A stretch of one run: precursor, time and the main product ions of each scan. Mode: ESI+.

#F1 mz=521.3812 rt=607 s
           m/z  Abundance (%)
        97.032             10
       100.040              5
       131.085              4
       135.116              5
       155.109              5
       172.136              4
       185.078              6
       188.126              8
       203.087              5
       256.229              5
       263.164              8
       264.178              8
       265.241              6
       268.229              4
       306.193              5
       311.295              5
       329.236              6
       364.144              4
       375.310              6
       433.316              5
       439.040              6
       445.402              5
       466.406              4
       467.390              6
       518.346              4
       518.405              5
       519.390             14
       521.381            100

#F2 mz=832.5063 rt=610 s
           m/z  Abundance (%)
       133.085             12
       177.109             11
       183.215             11
       227.126             12
       279.088             18
       291.227             10
       294.999             11
       307.156             12
       309.278            100
       310.283             40
       323.007             13
       335.148             21
       351.071             21
       353.306             11
       367.029             19
       379.133             19
       381.143             11
       397.074             12
       409.217             11
       435.198             30
       453.140             10
       481.136             12
       481.207             37
       509.192             12
       509.277             10
       517.386             16
       527.211             10
       537.267             84
       538.268             28
       539.269             13
       639.334             97
       640.342             27
       641.364             11
       829.639             27
       830.539             12
       830.641             20

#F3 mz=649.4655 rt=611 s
           m/z  Abundance (%)
       100.111              3
       109.102              3
       121.099              3
       133.104              5
       142.092              4
       151.112              4
       164.921              8
       175.111              3
       191.143              3
       191.179              6
       209.117              4
       211.128              3
       216.978              4
       224.124              3
       229.143              3
       231.118              3
       249.071              3
       317.205              3
       319.182              4
       337.042              3
       337.103            100
       338.109              7
       343.213              3
       343.310              3
       363.210              3
       367.255              4
       369.246              3
       391.204              3
       391.248              4
       393.241              5
       477.352              4
       605.437              3
       647.474             12
       647.551              3
       647.613              4
       649.471             41

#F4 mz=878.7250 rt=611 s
           m/z  Abundance (%)
        89.063              5
       115.072              7
       117.087             10
       127.114              6
       133.089              5
       137.104              5
       151.110              5
       153.090              6
       171.118              5
       175.131             14
       177.116              7
       223.154              5
       227.244              6
       234.172              5
       271.262              6
       287.166              5
       291.216              9
       299.196              6
       305.866              6
       309.278            100
       310.283             14
       335.298              8
       347.226              6
       371.258              5
       398.770              5
       451.326              6
       471.343              9
       487.418              5
       497.334              7
       519.365              9
       533.392              5
       808.605              5
       875.658              7
       875.763              7
       876.720              6
       878.725             40

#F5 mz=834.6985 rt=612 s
           m/z  Abundance (%)
        87.043              5
       117.094             13
       137.096              4
       175.142              5
       195.145              4
       203.177              4
       233.168              6
       247.205              4
       257.186              4
       309.224              6
       309.276            100
       310.283             17
       311.296              9
       313.205              5
       365.142              5
       381.156              5
       389.243              6
       407.305              4
       433.295              4
       445.221              5
       474.348              4
       483.354              5
       491.381              6
       505.364              4
       519.379              4
       523.318              4
       537.278              8
       547.414              5
       561.416              4
       563.381              5
       639.343              6
       795.535              6
       830.649              5
       831.577              8
       832.606              8
       834.709             19

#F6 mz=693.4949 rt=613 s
           m/z  Abundance (%)
        83.081              3
        97.065              7
        99.041              7
       109.100              3
       119.084              3
       123.071              3
       137.135              4
       141.060              3
       161.021              3
       161.098              3
       166.167              3
       211.091              8
       226.116              4
       228.133              4
       235.171              4
       275.201              4
       369.221              4
       379.148              5
       379.262              5
       409.212             11
       410.221              7
       417.297              4
       419.392              4
       483.405              5
       485.252              4
       505.383              7
       533.374             13
       534.390              7
       539.435              4
       629.104              3
       655.507              4
       690.469              9
       690.535              5
       691.344              4
       691.493             31
       693.487            100

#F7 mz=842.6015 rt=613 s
           m/z  Abundance (%)
       115.078             51
       117.093             41
       157.103             21
       157.123             39
       159.134             27
       175.132            100
       176.133             18
       186.122             37
       206.136             25
       215.163             31
       233.175             77
       244.165             27
       291.211             38
       331.218             25
       360.252             19
       407.296             28
       415.820             18
       447.290             41
       448.299             24
       497.357             23
       503.314             22
       505.331             38
       563.367             28
       621.414             30
       679.457             38
       719.481             18
       737.491             31
       795.549             20
       838.451             22
       839.468             18
       839.559             31
       839.658             84
       840.452             24
       840.571             47
       840.655             79
       842.602             79

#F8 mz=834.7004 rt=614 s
           m/z  Abundance (%)
        81.071              6
        84.089              6
        85.098              6
       108.087              9
       115.078              4
       117.092             24
       147.114              8
       175.127              9
       184.072              5
       215.142              5
       227.129              7
       233.175              9
       277.215              8
       291.227              8
       292.261              5
       309.276            100
       310.279             23
       311.292             14
       351.220              6
       355.323              5
       389.248              6
       465.337              5
       467.380              5
       504.327              4
       517.392             13
       543.367              5
       549.432             10
       563.384              5
       616.461              5
       795.542              5
       830.598              5
       831.570             10
       831.650              7
       832.591             17
       832.696              5
       834.702             24

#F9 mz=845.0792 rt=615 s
           m/z  Abundance (%)
       101.094             10
       117.091             23
       157.119             33
       159.137             14
       175.131             22
       186.124             13
       215.145             26
       233.175             14
       234.179             10
       244.163             24
       255.158              9
       273.183             18
       291.219             13
       302.199             10
       331.229             20
       365.137             21
       389.251             24
       447.295             24
       499.371             18
       505.332             19
       505.386              9
       545.362              9
       563.366             19
       563.400             13
       564.386              9
       621.419             19
       653.357              9
       679.455             10
       680.464             14
       727.423             13
       737.501             14
       841.578             18
       842.093             21
       842.605             52
       843.094             23
       845.088            100

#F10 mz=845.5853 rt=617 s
           m/z  Abundance (%)
        99.080             25
       117.090             28
       157.103             15
       157.120             41
       175.132             37
       186.124             24
       215.142             36
       233.173             46
       244.165             43
       273.187             24
       291.219             18
       302.205             28
       360.249             12
       365.135             21
       389.246             22
       429.294             12
       447.295             41
       500.381             15
       503.320             13
       505.337             28
       505.390             16
       506.337             14
       563.375             21
       621.418             35
       622.418             13
       679.458             35
       680.458             12
       737.515             28
       795.543             15
       842.108             57
       842.602             33
       842.703             12
       843.105             38
       843.602             54
       844.082             22
       845.587            100

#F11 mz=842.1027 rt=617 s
           m/z  Abundance (%)
        99.081             24
       115.075             21
       117.092             86
       157.122             70
       175.132             95
       176.134             15
       186.123             68
       204.153             19
       215.145             62
       233.174            100
       234.176             18
       235.159             19
       244.165             63
       262.194             17
       264.179             22
       270.708             21
       273.185             53
       291.217             58
       302.206             29
       331.225             17
       349.257             31
       389.255             35
       407.301             26
       447.294             49
       465.342             17
       505.339             32
       563.377             46
       621.418             36
       679.457             30
       737.502             24
       795.541             21
       796.545             17
       839.566             20
       839.648             48
       840.128             27
       842.101             92

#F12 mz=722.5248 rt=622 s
           m/z  Abundance (%)
       117.092             34
       157.120             34
       175.132             69
       177.112             12
       226.947             12
       233.172             41
       235.165             12
       273.190             24
       278.220             12
       281.209             14
       283.262            100
       284.259             14
       285.262             11
       291.214             17
       302.202             17
       331.209             18
       361.257             13
       387.235             15
       389.244             17
       411.363             12
       435.300             13
       447.259             12
       447.295             29
       458.808             13
       467.315             11
       483.343             18
       505.330             27
       563.367             38
       584.499             12
       621.422             44
       679.450             22
       718.487             14
       719.496             26
       719.557             18
       720.527             64
       720.631             55

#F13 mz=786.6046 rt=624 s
           m/z  Abundance (%)
       107.085              9
       111.081              8
       117.089             13
       167.139             11
       184.074            100
       191.108             12
       201.163              9
       233.213              9
       243.208             13
       261.222             16
       267.278              9
       276.229             10
       309.277             89
       310.263              9
       311.294             14
       337.103             14
       365.136             11
       393.356             10
       445.244             19
       447.283             14
       459.339             13
       473.356             24
       503.295             10
       570.526             11
       588.528             14
       590.499              8
       604.542             11
       617.482             10
       633.418              8
       720.529              9
       782.631              9
       783.557             37
       783.859             21
       784.194             12
       784.533             21
       786.598             42

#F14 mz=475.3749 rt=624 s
           m/z  Abundance (%)
       109.062              6
       145.099              7
       147.146              8
       149.129             10
       150.136             12
       151.146              8
       171.135             12
       191.103            100
       192.105             11
       199.171              7
       207.135              6
       210.248              6
       292.227              7
       319.178              7
       337.100             31
       343.216              6
       416.024              6
       427.312              8
       437.333              6
       460.373              5
       473.355             17
       473.378             22
       473.487             11
       475.371             18

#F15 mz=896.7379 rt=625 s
           m/z  Abundance (%)
        85.103             11
       115.077             11
       143.109             11
       169.120              8
       177.081              8
       215.162             14
       237.113              8
       279.253              8
       283.221              8
       283.263             31
       305.132              8
       337.270              8
       386.297             12
       387.264              8
       459.344             15
       493.914              8
       518.500              8
       526.861             10
       554.392             11
       555.388              8
       559.382              9
       563.893              9
       599.475              8
       621.433              8
       741.476              8
       752.463             11
       829.562             10
       831.524              9
       893.564             18
       893.701             19
       894.587             12
       894.629             13
       894.688             18
       894.722             20
       894.834              9
       896.745            100

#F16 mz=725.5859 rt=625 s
           m/z  Abundance (%)
       117.088             12
       121.099             14
       151.112             10
       156.096             10
       165.089             15
       173.116             16
       175.134             16
       201.193              8
       203.181             14
       207.137             19
       216.181             11
       233.192              9
       284.267             12
       293.208              9
       337.102             10
       361.272             12
       365.140              8
       380.242             12
       389.239             17
       438.268              9
       438.292             11
       445.271             10
       447.293             17
       467.317             12
       469.284             12
       496.322             15
       505.327             19
       554.363             14
       554.862             16
       563.378              9
       621.420             13
       641.425             12
       679.460             21
       722.528             18
       723.561             18
       725.592            100

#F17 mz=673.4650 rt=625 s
           m/z  Abundance (%)
       117.092             18
       121.102              9
       138.103             10
       150.098             10
       167.104             12
       181.170              8
       195.101             10
       251.092              8
       264.201              9
       282.279              9
       283.262             36
       289.165              8
       305.213              9
       310.287             12
       311.256             17
       317.168             17
       335.197              9
       337.096             18
       376.220              8
       391.242             26
       403.236             11
       405.324              9
       412.366              9
       413.259              8
       417.221             31
       418.225             14
       419.238             15
       431.268              8
       583.394             15
       584.381             13
       653.452              8
       670.469              9
       670.523             15
       671.475             33
       671.513             36
       673.465            100

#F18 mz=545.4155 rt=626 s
           m/z  Abundance (%)
        99.044              8
       109.102             10
       117.067              6
       121.100              7
       137.132              9
       145.095              6
       159.077              6
       169.094              7
       181.086              6
       181.154              7
       183.062              9
       193.119              6
       235.130             15
       245.109              5
       249.142              7
       249.199              6
       261.145            100
       261.186              8
       262.146             35
       263.141              6
       264.150              9
       283.264              8
       289.179             19
       290.183             12
       337.106             21
       379.318              6
       380.216              7
       423.305              6
       436.076              6
       462.360              7
       503.415             12
       529.380              8
       542.145              7
       543.406             10
       545.420             65

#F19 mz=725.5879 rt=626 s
           m/z  Abundance (%)
       115.082              7
       157.121             11
       175.110              8
       175.132             20
       191.180              8
       233.174             18
       235.166             13
       284.267              7
       291.215             14
       331.206             11
       361.275             14
       364.259              8
       387.231             10
       389.250             13
       390.246              8
       411.359             13
       412.363              7
       438.273             12
       445.268             11
       447.304             15
       467.326              8
       494.340              9
       496.316              7
       505.334             14
       506.333              9
       525.352             17
       553.380              8
       561.378              8
       563.377             18
       621.422             17
       657.455              9
       679.460             17
       708.652              8
       723.569             27
       723.620             17
       725.588            100

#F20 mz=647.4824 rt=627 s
           m/z  Abundance (%)
        95.049              7
       109.068              6
       111.043              6
       135.113              6
       155.104              7
       177.165             10
       199.133              6
       203.025              6
       206.197              6
       207.131              6
       237.113              8
       278.220              6
       283.258             19
       284.266              6
       291.159              6
       293.160              6
       309.275             11
       317.163              6
       321.237              6
       335.216             22
       337.102             25
       361.193             15
       362.193              6
       363.210              7
       375.160              7
       388.238              6
       389.247              9
       391.237              8
       393.220              8
       394.196              6
       496.842              6
       533.373              9
       644.459             11
       644.504              8
       645.465             49
       647.482            100

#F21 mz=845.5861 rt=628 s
           m/z  Abundance (%)
        87.042              9
       117.089             12
       139.112             12
       175.134             20
       215.146             11
       233.173             22
       244.164             23
       257.250             10
       273.171              8
       275.179              7
       291.214             18
       360.247             12
       389.250             18
       447.300             18
       485.301              7
       505.321             13
       505.846              8
       531.368             15
       545.371              8
       563.370              8
       621.418             26
       679.456             22
       735.476              7
       737.488              9
       738.490              8
       778.563              7
       795.556             19
       841.584             24
       841.667             20
       842.103             20
       842.574             22
       843.102             25
       843.586             53
       843.676              9
       844.068             10
       845.592            100

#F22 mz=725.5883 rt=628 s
           m/z  Abundance (%)
       117.090              9
       175.137              9
       185.129              6
       197.113              9
       199.164              7
       233.174              8
       283.260             21
       284.268             15
       291.191              8
       313.196             10
       351.216              7
       361.287              8
       380.743              7
       381.255              6
       389.250             17
       397.377             10
       409.272              8
       409.772              6
       412.358              6
       438.811              7
       447.278              8
       455.329              6
       469.337              6
       496.327             10
       496.837              7
       497.329              8
       505.335             22
       525.351              7
       554.370             11
       563.378              9
       585.406              6
       621.413             14
       679.458             11
       723.492              7
       723.548             17
       725.586            100

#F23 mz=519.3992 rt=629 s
           m/z  Abundance (%)
        99.043             10
       109.026              6
       137.059              8
       149.025              6
       164.146              7
       212.232              6
       221.130              6
       232.098              6
       233.115             42
       234.117             13
       235.127            100
       236.130              7
       239.134              6
       255.233              6
       261.109              5
       261.142              9
       298.291              9
       307.256              5
       337.097              7
       449.327              7
       450.411              6
       502.380              6
       517.207             11
       517.313              6
       517.380             18
       519.398             49

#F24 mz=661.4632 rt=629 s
           m/z  Abundance (%)
       133.086              7
       149.105              4
       155.111              6
       161.056              4
       161.134              4
       177.089              4
       179.106              4
       185.136              4
       195.101              4
       233.086              4
       233.114              4
       255.223              4
       267.114              5
       267.270              3
       269.250              4
       283.150              4
       283.267              4
       311.294             10
       312.298              4
       317.168              8
       339.329              4
       353.211              3
       376.216              5
       377.184              4
       383.244             10
       384.234              5
       402.226              6
       403.240              7
       404.248              5
       405.224              6
       489.348             12
       584.061              4
       643.464              3
       658.470              7
       659.481             29
       661.462            100

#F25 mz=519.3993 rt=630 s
           m/z  Abundance (%)
        97.069              4
       119.083              4
       133.099              4
       137.020              4
       159.074              4
       160.127              5
       165.054              5
       165.093              6
       179.094              6
       233.117             22
       235.129            100
       236.134             26
       236.176              6
       461.453              4
       486.432              4
       501.359              5
       517.384             13
       519.401             20

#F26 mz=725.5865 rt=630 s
           m/z  Abundance (%)
       115.073              5
       117.094              8
       157.118             12
       175.133              8
       176.137              5
       199.170             16
       227.123              7
       233.179              8
       283.262              9
       284.268              5
       331.209              5
       342.306              4
       361.269              5
       380.240              6
       389.249              7
       409.270              6
       411.357              4
       429.281              4
       447.296              7
       467.306             11
       467.806              6
       496.331              6
       496.825              6
       505.329             13
       506.323              5
       563.382              8
       621.419             15
       622.415              6
       670.951              4
       679.462             12
       680.462              5
       722.562              5
       723.486              6
       723.515              7
       723.580              6
       725.585            100

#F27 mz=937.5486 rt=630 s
           m/z  Abundance (%)
        99.080              2
       111.113              2
       121.102              2
       133.085              2
       148.018              2
       195.144              2
       207.143              2
       225.083              2
       233.182              2
       239.148              2
       281.179              2
       283.266              3
       291.159              2
       296.204              2
       305.213              2
       310.278              1
       395.022              5
       454.337              2
       465.394              2
       469.086              2
       470.093              4
       479.737              2
       525.878              2
       527.158              2
       535.306              2
       539.438              2
       597.413              2
       767.393              2
       821.622              2
       879.442              1
       934.682              1
       934.764              2
       935.532             35
       935.621              2
       935.710              2
       937.546            100

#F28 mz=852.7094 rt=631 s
           m/z  Abundance (%)
       118.095              4
       135.118              5
       147.082              5
       163.099              4
       177.114              5
       183.208              4
       211.100              4
       227.124              6
       233.181              4
       239.231              5
       251.160              4
       265.140              4
       271.258              6
       273.127              4
       283.261            100
       284.188              5
       284.263             11
       307.259              9
       363.233              4
       415.351              5
       416.348              5
       497.362              5
       515.808              4
       523.393              4
       524.357              4
       535.335              4
       567.415              6
       679.433              4
       738.534              4
       848.586              5
       849.550              6
       849.608              7
       849.692              7
       850.592              4
       850.686              7
       852.714             18

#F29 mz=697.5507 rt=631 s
           m/z  Abundance (%)
       100.113              6
       109.098              6
       123.122              5
       146.102              7
       161.134              5
       167.112              7
       169.115              6
       183.098              7
       227.124             19
       229.135              6
       255.118              6
       262.253              9
       277.213              9
       307.258              7
       316.150              5
       359.206              6
       371.226              6
       381.222              9
       383.227              6
       397.212              7
       399.226             10
       400.231              7
       415.242              7
       415.321              8
       417.220              8
       421.226              6
       435.362              5
       512.413              6
       626.421              5
       630.544              7
       694.511              6
       694.563              6
       694.596              8
       695.539             28
       695.611              6
       697.553            100

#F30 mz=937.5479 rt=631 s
           m/z  Abundance (%)
       119.088              1
       127.117              1
       148.051              1
       163.070              1
       169.121              1
       283.261              3
       302.197              1
       307.264              2
       368.040              1
       370.261              1
       395.020              3
       396.022              2
       396.054              2
       397.026              1
       413.029              3
       414.032              4
       415.029              3
       441.313              1
       445.262              1
       463.217              2
       469.099              2
       470.098              3
       489.385              1
       525.162              3
       526.172              2
       597.430              2
       712.352              1
       767.414              2
       786.451              1
       934.657              1
       934.721              2
       935.443              1
       935.533             28
       935.667              3
       935.734              2
       937.550            100

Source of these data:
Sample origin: Homo sapiens
Acquired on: maXis
Study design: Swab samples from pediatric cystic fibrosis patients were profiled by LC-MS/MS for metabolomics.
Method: maXis LC-MS/MS
Clinical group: pediatric cystic fibrosis
Dataset: Pediatric CF samples
